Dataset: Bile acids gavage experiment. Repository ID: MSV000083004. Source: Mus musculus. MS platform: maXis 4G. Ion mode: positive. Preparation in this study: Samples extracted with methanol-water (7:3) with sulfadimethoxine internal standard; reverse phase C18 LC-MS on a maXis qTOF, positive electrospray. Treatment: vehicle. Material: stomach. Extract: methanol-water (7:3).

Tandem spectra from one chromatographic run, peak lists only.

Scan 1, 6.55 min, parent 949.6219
|| MZ || INTENSITY ||
|| 104.1097 || 14 ||
|| 184.0723 || 631 ||
|| 185.0750 || 50 ||
|| 476.2767 || 23 ||
|| 478.3282 || 25 ||
|| 494.3256 || 11 ||
|| 496.2610 || 10 ||
|| 496.3371 || 1000 ||
|| 497.3401 || 277 ||
|| 498.2548 || 54 ||
|| 498.3447 || 42 ||
|| 518.3260 || 19 ||

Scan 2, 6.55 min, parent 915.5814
|| MZ || INTENSITY ||
|| 198.0522 || 52 ||
|| 216.0606 || 40 ||
|| 290.2845 || 38 ||
|| 313.2717 || 398 ||
|| 314.2743 || 145 ||
|| 436.2777 || 261 ||
|| 437.2825 || 43 ||
|| 444.2839 || 43 ||
|| 454.2897 || 1000 ||
|| 455.2930 || 211 ||
|| 456.3009 || 46 ||
|| 457.2948 || 37 ||
|| 462.2952 || 878 ||
|| 463.2954 || 225 ||
|| 464.2998 || 51 ||
|| 466.3251 || 154 ||
|| 476.2727 || 225 ||
|| 477.2669 || 55 ||

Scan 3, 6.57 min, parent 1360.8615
|| MZ || INTENSITY ||
|| 313.2726 || 30 ||
|| 314.2776 || 14 ||
|| 436.2833 || 31 ||
|| 437.2827 || 12 ||
|| 454.2924 || 1000 ||
|| 455.2189 || 10 ||
|| 455.2923 || 279 ||
|| 456.2966 || 37 ||
|| 496.3392 || 43 ||
|| 907.5817 || 213 ||
|| 908.5809 || 99 ||
|| 909.5788 || 30 ||
|| 991.6880 || 15 ||

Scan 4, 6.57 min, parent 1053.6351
|| MZ || INTENSITY ||
|| 188.0899 || 96 ||
|| 313.2686 || 130 ||
|| 436.2760 || 59 ||
|| 454.2887 || 390 ||
|| 455.2958 || 56 ||
|| 496.3395 || 404 ||
|| 497.3412 || 111 ||
|| 516.3065 || 690 ||
|| 517.3162 || 238 ||
|| 518.3175 || 305 ||
|| 546.3170 || 87 ||
|| 564.3240 || 316 ||
|| 565.3259 || 87 ||
|| 582.3384 || 296 ||
|| 583.3332 || 75 ||
|| 600.3484 || 1000 ||
|| 601.3580 || 233 ||
|| 602.3660 || 65 ||

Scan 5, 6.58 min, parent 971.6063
|| MZ || INTENSITY ||
|| 104.1084 || 118 ||
|| 184.0712 || 23 ||
|| 454.2964 || 11 ||
|| 459.2479 || 82 ||
|| 460.2532 || 17 ||
|| 478.3196 || 15 ||
|| 496.3382 || 160 ||
|| 497.3417 || 54 ||
|| 498.3396 || 14 ||
|| 518.3197 || 1000 ||
|| 519.3224 || 280 ||
|| 520.3319 || 80 ||

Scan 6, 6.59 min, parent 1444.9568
|| MZ || INTENSITY ||
|| 496.3350 || 25 ||
|| 497.3413 || 12 ||
|| 991.6732 || 1000 ||
|| 992.6773 || 577 ||
|| 993.6827 || 177 ||
|| 994.6800 || 33 ||

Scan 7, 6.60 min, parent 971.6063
|| MZ || INTENSITY ||
|| 104.1080 || 229 ||
|| 184.0712 || 71 ||
|| 454.3031 || 20 ||
|| 459.2480 || 112 ||
|| 460.2684 || 31 ||
|| 478.3255 || 24 ||
|| 480.3708 || 20 ||
|| 496.3385 || 422 ||
|| 497.2851 || 19 ||
|| 497.3482 || 51 ||
|| 498.3434 || 27 ||
|| 518.3195 || 1000 ||
|| 519.3240 || 349 ||
|| 520.3195 || 49 ||
|| 521.3197 || 32 ||
|| 560.3105 || 20 ||
|| 968.6716 || 33 ||

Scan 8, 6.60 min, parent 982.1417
|| MZ || INTENSITY ||
|| 104.1085 || 28 ||
|| 478.3245 || 28 ||
|| 496.3360 || 492 ||
|| 497.3370 || 203 ||
|| 518.3193 || 1000 ||
|| 519.3295 || 154 ||
|| 520.3250 || 39 ||
|| 521.3243 || 32 ||
|| 971.6000 || 35 ||
|| 971.6715 || 28 ||

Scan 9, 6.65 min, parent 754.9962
|| MZ || INTENSITY ||
|| 104.1077 || 189 ||
|| 105.1115 || 13 ||
|| 184.0721 || 71 ||
|| 459.2470 || 167 ||
|| 460.2489 || 28 ||
|| 478.3288 || 33 ||
|| 496.3380 || 900 ||
|| 497.3424 || 290 ||
|| 498.3409 || 42 ||
|| 499.3452 || 12 ||
|| 518.3195 || 1000 ||
|| 519.3217 || 251 ||
|| 520.3257 || 56 ||
|| 599.4418 || 22 ||

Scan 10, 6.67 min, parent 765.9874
|| MZ || INTENSITY ||
|| 87.1037 || 13 ||
|| 104.1081 || 242 ||
|| 105.1133 || 14 ||
|| 184.0736 || 116 ||
|| 459.2455 || 144 ||
|| 460.2450 || 17 ||
|| 496.3402 || 274 ||
|| 497.3382 || 75 ||
|| 504.3507 || 13 ||
|| 515.3235 || 12 ||
|| 518.3181 || 1000 ||
|| 519.3214 || 283 ||
|| 520.3312 || 52 ||
|| 522.3512 || 76 ||
|| 523.3544 || 14 ||
|| 534.3557 || 23 ||
|| 544.3411 || 93 ||
|| 545.3297 || 17 ||

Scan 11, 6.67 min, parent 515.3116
|| MZ || INTENSITY ||
|| 86.0987 || 19 ||
|| 104.1074 || 338 ||
|| 146.9823 || 43 ||
|| 181.0283 || 10 ||
|| 184.0723 || 16 ||
|| 258.1080 || 104 ||
|| 259.1148 || 14 ||
|| 313.2715 || 62 ||
|| 459.2448 || 1000 ||
|| 460.2507 || 57 ||
|| 478.3275 || 13 ||
|| 480.3435 || 27 ||
|| 481.3454 || 28 ||

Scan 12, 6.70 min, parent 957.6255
|| MZ || INTENSITY ||
|| 104.1079 || 217 ||
|| 184.0726 || 611 ||
|| 339.2868 || 262 ||
|| 340.2907 || 57 ||
|| 438.2981 || 102 ||
|| 459.2446 || 186 ||
|| 460.2485 || 46 ||
|| 462.2918 || 76 ||
|| 480.3078 || 795 ||
|| 481.3096 || 213 ||
|| 482.3546 || 105 ||
|| 496.3372 || 198 ||
|| 497.3339 || 52 ||
|| 518.3192 || 1000 ||
|| 519.3224 || 311 ||
|| 520.3273 || 54 ||
|| 522.3568 || 610 ||
|| 523.3585 || 150 ||

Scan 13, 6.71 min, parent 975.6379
|| MZ || INTENSITY ||
|| 104.1276 || 69 ||
|| 184.1080 || 65 ||
|| 478.4177 || 24 ||
|| 480.4316 || 11 ||
|| 482.4503 || 315 ||
|| 483.4539 || 76 ||
|| 496.4313 || 1000 ||
|| 497.4357 || 255 ||
|| 498.4385 || 48 ||
|| 518.4197 || 22 ||
|| 540.4691 || 13 ||

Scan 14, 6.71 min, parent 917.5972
|| MZ || INTENSITY ||
|| 104.1277 || 42 ||
|| 216.1024 || 21 ||
|| 284.3473 || 26 ||
|| 308.3530 || 25 ||
|| 339.3518 || 448 ||
|| 340.3564 || 77 ||
|| 419.3325 || 53 ||
|| 420.3632 || 37 ||
|| 438.3802 || 488 ||
|| 439.3812 || 112 ||
|| 440.3907 || 47 ||
|| 460.3640 || 22 ||
|| 462.3835 || 221 ||
|| 463.3866 || 74 ||
|| 480.3979 || 1000 ||
|| 481.4016 || 262 ||
|| 482.4501 || 661 ||
|| 483.4558 || 153 ||

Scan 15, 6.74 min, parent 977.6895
|| MZ || INTENSITY ||
|| 184.1444 || 38 ||
|| 479.5131 || 11 ||
|| 480.4904 || 17 ||
|| 480.5262 || 24 ||
|| 482.5417 || 1000 ||
|| 483.5455 || 270 ||
|| 484.5509 || 36 ||
|| 485.4436 || 18 ||
|| 496.5265 || 596 ||
|| 497.5322 || 156 ||
|| 498.5320 || 41 ||
|| 502.4801 || 15 ||
|| 504.5273 || 14 ||
|| 510.5488 || 13 ||
|| 522.5443 || 12 ||
|| 544.5417 || 135 ||
|| 545.5464 || 27 ||
|| 585.6816 || 25 ||

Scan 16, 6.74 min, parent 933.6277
|| MZ || INTENSITY ||
|| 184.1435 || 96 ||
|| 438.4645 || 26 ||
|| 460.4542 || 11 ||
|| 478.5054 || 32 ||
|| 482.5425 || 100 ||
|| 483.5469 || 44 ||
|| 496.5262 || 1000 ||
|| 497.5298 || 261 ||
|| 498.5363 || 55 ||
|| 502.4739 || 22 ||
|| 504.5350 || 94 ||
|| 505.5360 || 20 ||
|| 522.5470 || 15 ||

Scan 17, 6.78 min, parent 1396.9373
|| MZ || INTENSITY ||
|| 480.5268 || 247 ||
|| 481.5313 || 58 ||
|| 482.5457 || 35 ||
|| 522.4521 || 10 ||
|| 522.5543 || 1000 ||
|| 523.5577 || 296 ||
|| 524.5585 || 65 ||
|| 917.9866 || 32 ||
|| 918.9880 || 16 ||
|| 960.0471 || 671 ||
|| 961.0481 || 345 ||
|| 962.0632 || 190 ||
|| 963.0712 || 64 ||
|| 964.0938 || 14 ||
|| 1002.0806 || 48 ||
|| 1003.0755 || 28 ||
|| 1004.0702 || 11 ||

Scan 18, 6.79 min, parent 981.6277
|| MZ || INTENSITY ||
|| 443.4221 || 124 ||
|| 444.4269 || 34 ||
|| 480.4865 || 17 ||
|| 480.5272 || 121 ||
|| 481.5317 || 46 ||
|| 482.5437 || 33 ||
|| 483.5443 || 15 ||
|| 485.4449 || 18 ||
|| 494.5434 || 18 ||
|| 496.5237 || 13 ||
|| 502.5155 || 1000 ||
|| 503.5200 || 281 ||
|| 504.5286 || 118 ||
|| 505.5304 || 32 ||
|| 522.5538 || 18 ||
|| 544.5432 || 194 ||
|| 545.5454 || 38 ||
|| 546.5569 || 14 ||

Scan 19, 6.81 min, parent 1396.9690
|| MZ || INTENSITY ||
|| 480.4348 || 476 ||
|| 481.4373 || 169 ||
|| 482.4493 || 30 ||
|| 483.4596 || 12 ||
|| 522.4534 || 312 ||
|| 523.4575 || 93 ||
|| 524.4485 || 10 ||
|| 583.5502 || 13 ||
|| 959.8649 || 1000 ||
|| 960.8665 || 615 ||
|| 961.8778 || 223 ||
|| 962.8927 || 40 ||
|| 963.8892 || 13 ||

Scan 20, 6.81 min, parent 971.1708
|| MZ || INTENSITY ||
|| 104.1300 || 45 ||
|| 480.4321 || 1000 ||
|| 481.4403 || 263 ||
|| 482.4479 || 105 ||
|| 496.4314 || 51 ||
|| 502.4210 || 377 ||
|| 503.4260 || 91 ||
|| 504.4381 || 41 ||
|| 522.4530 || 92 ||
|| 523.4532 || 34 ||
|| 534.4290 || 22 ||
|| 544.4340 || 70 ||
|| 545.4385 || 46 ||
|| 583.5476 || 22 ||
|| 959.8656 || 214 ||
|| 960.8681 || 137 ||
|| 961.8804 || 63 ||
|| 962.8792 || 28 ||

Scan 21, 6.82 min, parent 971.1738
|| MZ || INTENSITY ||
|| 104.1077 || 46 ||
|| 480.3400 || 1000 ||
|| 481.3467 || 284 ||
|| 482.3529 || 159 ||
|| 496.3420 || 62 ||
|| 502.3237 || 489 ||
|| 503.3297 || 128 ||
|| 504.3363 || 53 ||
|| 522.3482 || 147 ||
|| 523.3624 || 31 ||
|| 530.3221 || 28 ||
|| 531.3233 || 29 ||
|| 532.3350 || 44 ||
|| 544.3350 || 83 ||
|| 545.3416 || 41 ||
|| 959.6787 || 162 ||
|| 960.6877 || 78 ||
|| 961.6805 || 77 ||

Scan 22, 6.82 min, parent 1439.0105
|| MZ || INTENSITY ||
|| 480.3437 || 1000 ||
|| 481.3509 || 152 ||
|| 482.3578 || 240 ||
|| 483.3611 || 70 ||
|| 522.3507 || 199 ||
|| 917.6352 || 121 ||
|| 918.6322 || 132 ||
|| 919.6572 || 108 ||
|| 959.6717 || 897 ||
|| 960.6879 || 487 ||
|| 961.6873 || 177 ||
|| 962.6930 || 103 ||
|| 1001.5876 || 71 ||
|| 1001.6911 || 690 ||
|| 1002.6819 || 351 ||
|| 1003.7050 || 217 ||
|| 1004.6974 || 92 ||
|| 1439.0271 || 203 ||

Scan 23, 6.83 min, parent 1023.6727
|| MZ || INTENSITY ||
|| 104.1065 || 417 ||
|| 184.0725 || 52 ||
|| 443.2517 || 44 ||
|| 480.3458 || 341 ||
|| 481.3477 || 72 ||
|| 485.2586 || 107 ||
|| 502.3248 || 764 ||
|| 503.3265 || 298 ||
|| 504.3382 || 142 ||
|| 522.3511 || 181 ||
|| 523.3533 || 84 ||
|| 544.2321 || 44 ||
|| 544.3349 || 1000 ||
|| 545.3395 || 343 ||
|| 546.3438 || 111 ||
|| 548.3694 || 95 ||
|| 583.4357 || 51 ||
|| 1023.6772 || 310 ||

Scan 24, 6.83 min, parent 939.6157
|| MZ || INTENSITY ||
|| 104.1068 || 177 ||
|| 243.2398 || 17 ||
|| 438.2924 || 98 ||
|| 439.2937 || 31 ||
|| 443.2506 || 158 ||
|| 444.2559 || 27 ||
|| 445.2612 || 64 ||
|| 480.3369 || 204 ||
|| 481.3386 || 51 ||
|| 482.2518 || 16 ||
|| 482.3536 || 25 ||
|| 502.2306 || 18 ||
|| 502.3234 || 1000 ||
|| 503.2654 || 21 ||
|| 503.3293 || 319 ||
|| 504.3380 || 96 ||
|| 505.3378 || 44 ||
|| 518.2979 || 15 ||

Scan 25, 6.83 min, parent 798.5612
|| MZ || INTENSITY ||
|| 86.0978 || 14 ||
|| 104.1077 || 186 ||
|| 105.1095 || 11 ||
|| 443.2496 || 285 ||
|| 444.2523 || 89 ||
|| 445.2698 || 43 ||
|| 480.3470 || 11 ||
|| 502.3230 || 1000 ||
|| 503.3262 || 266 ||
|| 504.3349 || 125 ||
|| 505.3315 || 13 ||

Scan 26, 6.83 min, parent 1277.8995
|| MZ || INTENSITY ||
|| 104.1069 || 158 ||
|| 480.3413 || 176 ||
|| 481.3439 || 105 ||
|| 482.3506 || 51 ||
|| 502.3227 || 590 ||
|| 503.3279 || 207 ||
|| 504.3327 || 88 ||
|| 522.3522 || 51 ||
|| 524.3552 || 27 ||
|| 544.3399 || 56 ||
|| 545.3458 || 32 ||
|| 981.6609 || 1000 ||
|| 982.6716 || 456 ||
|| 983.6818 || 267 ||
|| 984.6737 || 110 ||
|| 985.6771 || 64 ||
|| 1001.6698 || 25 ||
|| 1023.6545 || 35 ||

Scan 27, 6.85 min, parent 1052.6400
|| MZ || INTENSITY ||
|| 104.0863 || 11 ||
|| 104.1078 || 83 ||
|| 105.1107 || 12 ||
|| 184.0736 || 32 ||
|| 480.3414 || 1000 ||
|| 481.3470 || 249 ||
|| 482.3533 || 90 ||
|| 483.3623 || 16 ||
|| 502.3204 || 21 ||
|| 503.3263 || 21 ||
|| 504.3342 || 12 ||
|| 522.3511 || 16 ||
|| 544.3336 || 37 ||
|| 570.3448 || 15 ||
|| 572.3654 || 122 ||
|| 573.3683 || 42 ||
|| 574.3735 || 11 ||

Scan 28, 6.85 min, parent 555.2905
|| MZ || INTENSITY ||
|| 81.0350 || 68 ||
|| 92.0590 || 59 ||
|| 98.9845 || 135 ||
|| 105.1127 || 83 ||
|| 155.0103 || 1000 ||
|| 173.0171 || 83 ||
|| 184.0493 || 56 ||
|| 228.9388 || 61 ||
|| 238.9370 || 90 ||
|| 239.2312 || 119 ||
|| 243.0260 || 96 ||
|| 258.0154 || 63 ||
|| 268.9692 || 61 ||
|| 313.2715 || 175 ||
|| 317.0721 || 68 ||
|| 339.2808 || 77 ||
|| 390.9936 || 64 ||
|| 520.3203 || 62 ||

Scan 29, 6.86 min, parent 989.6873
|| MZ || INTENSITY ||
|| 104.1084 || 165 ||
|| 184.0715 || 131 ||
|| 443.2422 || 23 ||
|| 480.3421 || 1000 ||
|| 481.3428 || 313 ||
|| 482.3560 || 94 ||
|| 502.3279 || 132 ||
|| 503.3296 || 58 ||
|| 504.3391 || 87 ||
|| 508.3728 || 75 ||
|| 509.3742 || 30 ||
|| 510.3520 || 171 ||
|| 511.3556 || 52 ||
|| 522.3521 || 761 ||
|| 523.3551 || 309 ||
|| 524.3632 || 91 ||
|| 544.3303 || 39 ||
|| 989.7010 || 48 ||

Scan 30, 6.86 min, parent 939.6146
|| MZ || INTENSITY ||
|| 104.1078 || 53 ||
|| 438.2982 || 14 ||
|| 443.2446 || 30 ||
|| 445.2578 || 13 ||
|| 466.3187 || 11 ||
|| 480.2130 || 14 ||
|| 480.3414 || 1000 ||
|| 481.3428 || 121 ||
|| 482.3668 || 20 ||
|| 502.3233 || 256 ||
|| 503.3282 || 92 ||
|| 504.3414 || 50 ||
|| 505.3450 || 16 ||
|| 544.3243 || 15 ||
|| 594.3525 || 17 ||

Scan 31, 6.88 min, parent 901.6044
|| MZ || INTENSITY ||
|| 104.1079 || 126 ||
|| 155.0120 || 60 ||
|| 266.2725 || 49 ||
|| 284.2951 || 62 ||
|| 292.2919 || 48 ||
|| 310.3039 || 110 ||
|| 420.2843 || 101 ||
|| 438.2918 || 885 ||
|| 439.2947 || 176 ||
|| 443.2475 || 96 ||
|| 446.2992 || 98 ||
|| 464.3116 || 1000 ||
|| 465.3107 || 277 ||
|| 466.3267 || 94 ||
|| 468.3029 || 67 ||
|| 480.3413 || 84 ||
|| 502.3287 || 104 ||
|| 544.3428 || 86 ||

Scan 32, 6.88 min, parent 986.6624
|| MZ || INTENSITY ||
|| 104.1073 || 124 ||
|| 184.0723 || 120 ||
|| 443.2517 || 24 ||
|| 464.3052 || 30 ||
|| 480.3401 || 440 ||
|| 481.3461 || 89 ||
|| 482.3550 || 37 ||
|| 502.3228 || 126 ||
|| 503.3274 || 87 ||
|| 504.3370 || 56 ||
|| 508.3734 || 181 ||
|| 509.3796 || 76 ||
|| 510.3518 || 38 ||
|| 520.2647 || 22 ||
|| 522.3510 || 1000 ||
|| 523.3569 || 274 ||
|| 524.3579 || 63 ||
|| 544.3322 || 36 ||

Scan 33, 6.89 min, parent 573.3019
|| MZ || INTENSITY ||
|| 95.0863 || 28 ||
|| 98.9849 || 52 ||
|| 104.1068 || 119 ||
|| 109.0291 || 26 ||
|| 123.1173 || 29 ||
|| 155.0085 || 177 ||
|| 173.0214 || 42 ||
|| 184.0723 || 379 ||
|| 185.0776 || 16 ||
|| 186.0803 || 15 ||
|| 239.2324 || 49 ||
|| 243.0258 || 16 ||
|| 261.0361 || 33 ||
|| 313.2717 || 1000 ||
|| 314.2748 || 227 ||
|| 315.2777 || 19 ||
|| 317.0628 || 19 ||
|| 335.0727 || 31 ||

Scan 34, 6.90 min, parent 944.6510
|| MZ || INTENSITY ||
|| 104.1083 || 45 ||
|| 184.0759 || 10 ||
|| 240.0974 || 13 ||
|| 438.2991 || 12 ||
|| 443.2510 || 12 ||
|| 464.3087 || 16 ||
|| 480.3418 || 1000 ||
|| 481.3450 || 284 ||
|| 482.3536 || 108 ||
|| 483.3546 || 22 ||
|| 486.2900 || 42 ||
|| 502.3243 || 21 ||
|| 508.3748 || 25 ||
|| 509.3765 || 11 ||
|| 510.3457 || 22 ||

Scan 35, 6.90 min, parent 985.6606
|| MZ || INTENSITY ||
|| 104.1075 || 152 ||
|| 184.0729 || 93 ||
|| 443.2515 || 35 ||
|| 464.3143 || 143 ||
|| 465.3159 || 63 ||
|| 480.3415 || 667 ||
|| 481.3447 || 120 ||
|| 482.3509 || 39 ||
|| 502.3236 || 152 ||
|| 503.3257 || 40 ||
|| 504.3355 || 67 ||
|| 508.3746 || 449 ||
|| 509.3745 || 102 ||
|| 510.3597 || 150 ||
|| 522.3531 || 1000 ||
|| 523.3538 || 241 ||
|| 532.3326 || 34 ||
|| 548.3649 || 32 ||

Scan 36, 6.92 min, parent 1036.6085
|| MZ || INTENSITY ||
|| 104.1066 || 63 ||
|| 292.2932 || 27 ||
|| 446.3023 || 71 ||
|| 464.3102 || 1000 ||
|| 465.3157 || 213 ||
|| 466.3196 || 72 ||
|| 480.3399 || 39 ||
|| 510.3540 || 122 ||
|| 511.3596 || 63 ||
|| 522.3599 || 32 ||
|| 530.3576 || 113 ||
|| 531.2623 || 28 ||
|| 531.3600 || 31 ||
|| 532.3380 || 114 ||
|| 533.3293 || 28 ||
|| 570.3497 || 140 ||
|| 571.3550 || 69 ||
|| 572.3630 || 27 ||

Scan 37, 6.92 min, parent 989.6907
|| MZ || INTENSITY ||
|| 104.1083 || 240 ||
|| 184.0728 || 93 ||
|| 464.3151 || 84 ||
|| 465.3155 || 60 ||
|| 480.3442 || 1000 ||
|| 481.3445 || 380 ||
|| 482.3591 || 134 ||
|| 508.3791 || 305 ||
|| 509.3793 || 92 ||
|| 510.3542 || 573 ||
|| 511.3574 || 159 ||
|| 522.3561 || 282 ||
|| 523.3610 || 107 ||
|| 530.3575 || 86 ||
|| 532.3376 || 59 ||
|| 548.3752 || 139 ||
|| 570.3537 || 66 ||
|| 989.6999 || 165 ||

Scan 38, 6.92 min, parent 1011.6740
|| MZ || INTENSITY ||
|| 104.1084 || 148 ||
|| 438.2970 || 122 ||
|| 439.3025 || 25 ||
|| 502.3279 || 176 ||
|| 503.3397 || 27 ||
|| 504.3429 || 35 ||
|| 506.3542 || 49 ||
|| 508.3746 || 72 ||
|| 510.3481 || 41 ||
|| 511.3602 || 34 ||
|| 530.3609 || 59 ||
|| 532.3323 || 128 ||
|| 533.3432 || 48 ||
|| 548.3686 || 1000 ||
|| 549.3745 || 353 ||
|| 550.3768 || 54 ||
|| 570.3456 || 32 ||
|| 1011.6784 || 29 ||

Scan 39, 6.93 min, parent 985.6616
|| MZ || INTENSITY ||
|| 104.1078 || 332 ||
|| 184.0715 || 57 ||
|| 464.3145 || 57 ||
|| 480.3453 || 1000 ||
|| 481.3493 || 215 ||
|| 482.3572 || 70 ||
|| 502.3261 || 133 ||
|| 506.3647 || 125 ||
|| 507.3888 || 64 ||
|| 508.3716 || 305 ||
|| 510.3546 || 221 ||
|| 518.3176 || 76 ||
|| 522.3525 || 358 ||
|| 523.3585 || 76 ||
|| 530.3550 || 61 ||
|| 548.3698 || 517 ||
|| 549.3669 || 147 ||
|| 570.3457 || 183 ||

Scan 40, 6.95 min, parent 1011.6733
|| MZ || INTENSITY ||
|| 104.1097 || 96 ||
|| 184.0722 || 74 ||
|| 438.2919 || 104 ||
|| 480.3442 || 39 ||
|| 502.3257 || 178 ||
|| 503.3181 || 40 ||
|| 504.3503 || 43 ||
|| 506.3587 || 160 ||
|| 508.3736 || 46 ||
|| 509.3869 || 30 ||
|| 510.3481 || 54 ||
|| 528.3450 || 73 ||
|| 530.3621 || 33 ||
|| 532.3375 || 54 ||
|| 548.3694 || 1000 ||
|| 549.3754 || 368 ||
|| 570.3563 || 98 ||
|| 571.3522 || 42 ||

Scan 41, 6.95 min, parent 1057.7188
|| MZ || INTENSITY ||
|| 104.1084 || 141 ||
|| 184.0746 || 126 ||
|| 464.3099 || 61 ||
|| 480.3433 || 134 ||
|| 481.3468 || 50 ||
|| 482.2863 || 55 ||
|| 482.3515 || 56 ||
|| 486.2935 || 122 ||
|| 506.3554 || 90 ||
|| 507.3604 || 51 ||
|| 508.3795 || 102 ||
|| 510.3472 || 181 ||
|| 530.3589 || 57 ||
|| 548.3693 || 1000 ||
|| 549.3715 || 214 ||
|| 570.3533 || 98 ||
|| 595.2928 || 129 ||
|| 1057.7032 || 82 ||

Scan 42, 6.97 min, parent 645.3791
|| MZ || INTENSITY ||
|| 122.0617 || 140 ||
|| 134.0574 || 73 ||
|| 140.0716 || 49 ||
|| 152.0700 || 151 ||
|| 170.0794 || 78 ||
|| 188.0925 || 624 ||
|| 206.0974 || 70 ||
|| 220.0337 || 111 ||
|| 250.0564 || 40 ||
|| 294.0717 || 201 ||
|| 341.3025 || 1000 ||
|| 342.3057 || 166 ||
|| 343.3140 || 40 ||
|| 351.2476 || 49 ||
|| 542.3303 || 132 ||
|| 543.3249 || 106 ||
|| 560.3364 || 272 ||
|| 561.3376 || 86 ||

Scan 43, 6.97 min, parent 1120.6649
|| MZ || INTENSITY ||
|| 104.1080 || 213 ||
|| 415.1904 || 58 ||
|| 423.3068 || 56 ||
|| 480.3573 || 81 ||
|| 481.3484 || 122 ||
|| 502.3297 || 68 ||
|| 522.3536 || 88 ||
|| 524.2897 || 87 ||
|| 530.3633 || 113 ||
|| 532.3489 || 72 ||
|| 533.3195 || 59 ||
|| 544.3427 || 104 ||
|| 545.3448 || 62 ||
|| 546.2822 || 101 ||
|| 546.3135 || 88 ||
|| 548.3688 || 1000 ||
|| 549.3760 || 413 ||
|| 570.3468 || 127 ||

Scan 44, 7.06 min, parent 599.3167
|| MZ || INTENSITY ||
|| 98.9881 || 75 ||
|| 104.1081 || 118 ||
|| 135.1155 || 31 ||
|| 155.0116 || 270 ||
|| 165.1561 || 32 ||
|| 173.0193 || 40 ||
|| 184.0723 || 422 ||
|| 224.0610 || 30 ||
|| 227.1370 || 38 ||
|| 247.2376 || 36 ||
|| 261.0310 || 32 ||
|| 265.2502 || 55 ||
|| 283.0132 || 58 ||
|| 339.2875 || 1000 ||
|| 340.2914 || 212 ||
|| 341.2947 || 82 ||
|| 416.2217 || 54 ||
|| 596.2807 || 32 ||

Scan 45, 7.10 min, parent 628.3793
|| MZ || INTENSITY ||
|| 118.0656 || 45 ||
|| 122.0619 || 357 ||
|| 134.0589 || 85 ||
|| 140.0681 || 270 ||
|| 152.0704 || 377 ||
|| 170.0786 || 129 ||
|| 188.0898 || 1000 ||
|| 189.0912 || 119 ||
|| 206.0995 || 90 ||
|| 220.0341 || 478 ||
|| 250.0471 || 71 ||
|| 276.0605 || 445 ||
|| 277.0662 || 42 ||
|| 466.3242 || 51 ||
|| 544.3373 || 585 ||
|| 545.3427 || 232 ||
|| 574.3513 || 78 ||
|| 592.3539 || 98 ||

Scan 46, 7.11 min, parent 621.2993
|| MZ || INTENSITY ||
|| 104.1044 || 178 ||
|| 184.0749 || 133 ||
|| 203.0532 || 148 ||
|| 264.9680 || 145 ||
|| 265.0020 || 351 ||
|| 283.0176 || 1000 ||
|| 339.2840 || 485 ||
|| 341.2970 || 131 ||
|| 357.0565 || 249 ||
|| 415.9677 || 141 ||
|| 441.2361 || 578 ||
|| 442.2454 || 329 ||
|| 443.2401 || 137 ||
|| 455.9931 || 162 ||
|| 477.9979 || 143 ||
|| 540.0125 || 519 ||
|| 558.0096 || 133 ||
|| 621.2981 || 610 ||

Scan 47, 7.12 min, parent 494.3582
|| MZ || INTENSITY ||
|| 86.0983 || 50 ||
|| 104.1082 || 402 ||
|| 105.1126 || 23 ||
|| 125.0000 || 234 ||
|| 136.9996 || 18 ||
|| 166.0627 || 43 ||
|| 180.9945 || 10 ||
|| 181.0255 || 183 ||
|| 184.0725 || 1000 ||
|| 185.0781 || 64 ||
|| 240.0973 || 120 ||
|| 241.0941 || 12 ||
|| 258.1006 || 12 ||
|| 307.1322 || 11 ||
|| 313.2708 || 37 ||
|| 478.3162 || 13 ||
|| 478.3555 || 10 ||
|| 494.3564 || 216 ||

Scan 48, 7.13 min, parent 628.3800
|| MZ || INTENSITY ||
|| 106.0676 || 80 ||
|| 122.0616 || 501 ||
|| 134.0618 || 99 ||
|| 140.0726 || 181 ||
|| 152.0693 || 171 ||
|| 170.0806 || 138 ||
|| 181.0252 || 62 ||
|| 188.0906 || 1000 ||
|| 206.1042 || 227 ||
|| 207.1032 || 68 ||
|| 220.0354 || 323 ||
|| 221.0323 || 66 ||
|| 276.0605 || 238 ||
|| 466.3253 || 62 ||
|| 544.3393 || 707 ||
|| 545.3495 || 149 ||
|| 546.3421 || 62 ||
|| 574.3502 || 74 ||

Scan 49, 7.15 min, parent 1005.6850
|| MZ || INTENSITY ||
|| 104.1137 || 15 ||
|| 184.0736 || 650 ||
|| 185.0758 || 54 ||
|| 341.3066 || 24 ||
|| 422.2627 || 12 ||
|| 482.3281 || 34 ||
|| 483.3318 || 11 ||
|| 504.3151 || 28 ||
|| 521.2677 || 13 ||
|| 522.3549 || 15 ||
|| 524.3703 || 1000 ||
|| 525.3748 || 266 ||
|| 526.2786 || 108 ||
|| 526.3773 || 51 ||
|| 527.2868 || 16 ||
|| 529.2660 || 13 ||
|| 546.3558 || 40 ||
|| 547.3555 || 29 ||

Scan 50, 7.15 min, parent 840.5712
|| MZ || INTENSITY ||
|| 104.1051 || 110 ||
|| 146.9875 || 65 ||
|| 177.1049 || 33 ||
|| 184.0692 || 70 ||
|| 185.0733 || 34 ||
|| 309.1594 || 30 ||
|| 341.3045 || 51 ||
|| 363.2438 || 33 ||
|| 423.1519 || 27 ||
|| 485.2698 || 44 ||
|| 487.2782 || 248 ||
|| 488.2741 || 83 ||
|| 518.3105 || 44 ||
|| 526.2821 || 71 ||
|| 544.3393 || 42 ||
|| 546.3505 || 1000 ||
|| 547.3557 || 270 ||
|| 548.2991 || 29 ||

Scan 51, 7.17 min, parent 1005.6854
|| MZ || INTENSITY ||
|| 104.1056 || 20 ||
|| 184.0721 || 595 ||
|| 185.0750 || 39 ||
|| 341.3055 || 27 ||
|| 465.2347 || 21 ||
|| 482.3267 || 80 ||
|| 483.3259 || 24 ||
|| 504.3033 || 41 ||
|| 505.3021 || 24 ||
|| 506.3602 || 28 ||
|| 522.3511 || 29 ||
|| 523.3568 || 21 ||
|| 524.3685 || 1000 ||
|| 525.3724 || 296 ||
|| 526.2845 || 190 ||
|| 526.3723 || 40 ||
|| 527.2962 || 45 ||
|| 546.3574 || 25 ||

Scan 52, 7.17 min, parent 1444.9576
|| MZ || INTENSITY ||
|| 341.3018 || 15 ||
|| 464.3106 || 28 ||
|| 480.3404 || 18 ||
|| 482.3216 || 1000 ||
|| 483.3241 || 243 ||
|| 484.3232 || 36 ||
|| 963.6410 || 190 ||
|| 964.6431 || 109 ||
|| 965.6506 || 26 ||

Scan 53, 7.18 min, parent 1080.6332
|| MZ || INTENSITY ||
|| 310.3119 || 33 ||
|| 339.2849 || 40 ||
|| 341.3038 || 174 ||
|| 342.3001 || 35 ||
|| 464.3129 || 157 ||
|| 465.3193 || 63 ||
|| 478.2904 || 26 ||
|| 482.3223 || 1000 ||
|| 483.3244 || 151 ||
|| 484.3275 || 84 ||
|| 504.3050 || 69 ||
|| 505.2987 || 39 ||
|| 507.2816 || 26 ||
|| 546.3514 || 46 ||
|| 595.2865 || 30 ||
|| 596.2923 || 33 ||
|| 596.3661 || 28 ||
|| 597.2742 || 30 ||

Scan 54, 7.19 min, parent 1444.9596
|| MZ || INTENSITY ||
|| 464.3238 || 18 ||
|| 480.3383 || 70 ||
|| 481.3486 || 23 ||
|| 482.3212 || 947 ||
|| 483.3260 || 201 ||
|| 484.3370 || 19 ||
|| 504.3135 || 21 ||
|| 547.3594 || 23 ||
|| 963.6391 || 1000 ||
|| 964.6434 || 497 ||
|| 965.6522 || 117 ||
|| 966.6038 || 28 ||
|| 966.6423 || 54 ||
|| 1444.9714 || 24 ||

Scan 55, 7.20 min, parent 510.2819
|| MZ || INTENSITY ||
|| 95.0890 || 122 ||
|| 116.0737 || 120 ||
|| 123.1149 || 153 ||
|| 176.9936 || 190 ||
|| 195.0028 || 1000 ||
|| 270.0418 || 116 ||
|| 271.9808 || 365 ||
|| 273.9734 || 162 ||
|| 313.2736 || 516 ||
|| 327.2860 || 401 ||
|| 337.2701 || 205 ||
|| 338.2660 || 127 ||
|| 340.2786 || 105 ||
|| 341.3015 || 832 ||
|| 367.3187 || 854 ||
|| 368.3192 || 260 ||
|| 507.2717 || 549 ||
|| 508.2658 || 188 ||

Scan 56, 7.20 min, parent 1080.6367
|| MZ || INTENSITY ||
|| 104.1059 || 102 ||
|| 173.0223 || 78 ||
|| 341.3032 || 351 ||
|| 342.3039 || 84 ||
|| 342.3318 || 55 ||
|| 401.2040 || 62 ||
|| 421.2649 || 84 ||
|| 423.3187 || 60 ||
|| 464.3072 || 147 ||
|| 482.3214 || 1000 ||
|| 483.3270 || 191 ||
|| 504.2506 || 63 ||
|| 504.3031 || 178 ||
|| 505.2980 || 112 ||
|| 524.3653 || 167 ||
|| 546.3615 || 268 ||
|| 599.3624 || 80 ||
|| 691.1934 || 56 ||

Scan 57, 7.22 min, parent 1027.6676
|| MZ || INTENSITY ||
|| 104.1077 || 101 ||
|| 184.0727 || 11 ||
|| 487.2800 || 73 ||
|| 488.2811 || 17 ||
|| 504.3040 || 17 ||
|| 524.3695 || 120 ||
|| 525.3560 || 19 ||
|| 546.2559 || 21 ||
|| 546.3512 || 1000 ||
|| 547.3543 || 306 ||
|| 548.3585 || 47 ||

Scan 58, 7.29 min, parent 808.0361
|| MZ || INTENSITY ||
|| 104.1067 || 116 ||
|| 105.1160 || 16 ||
|| 184.0741 || 133 ||
|| 185.0708 || 23 ||
|| 186.0753 || 15 ||
|| 482.3200 || 16 ||
|| 487.2765 || 61 ||
|| 488.2857 || 26 ||
|| 524.3709 || 56 ||
|| 525.3629 || 11 ||
|| 538.3820 || 20 ||
|| 546.2432 || 15 ||
|| 546.3536 || 1000 ||
|| 547.3566 || 275 ||
|| 547.5044 || 12 ||
|| 548.3640 || 86 ||
|| 627.4576 || 15 ||
|| 805.4771 || 15 ||

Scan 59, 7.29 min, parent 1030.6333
|| MZ || INTENSITY ||
|| 104.1082 || 47 ||
|| 184.0703 || 23 ||
|| 487.2788 || 71 ||
|| 488.2812 || 13 ||
|| 506.3533 || 27 ||
|| 524.3691 || 613 ||
|| 525.3733 || 212 ||
|| 526.3733 || 37 ||
|| 546.2412 || 12 ||
|| 546.3533 || 1000 ||
|| 547.3548 || 303 ||
|| 548.3589 || 62 ||

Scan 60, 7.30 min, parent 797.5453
|| MZ || INTENSITY ||
|| 86.1006 || 28 ||
|| 104.1071 || 139 ||
|| 105.1086 || 28 ||
|| 184.0708 || 94 ||
|| 185.0817 || 24 ||
|| 209.1093 || 25 ||
|| 385.1860 || 20 ||
|| 487.2758 || 97 ||
|| 524.3698 || 1000 ||
|| 525.3755 || 231 ||
|| 526.3842 || 86 ||
|| 546.2567 || 22 ||
|| 546.3496 || 980 ||
|| 547.3557 || 248 ||
|| 548.3643 || 46 ||
|| 549.3580 || 20 ||
|| 794.5873 || 20 ||
|| 795.3300 || 22 ||
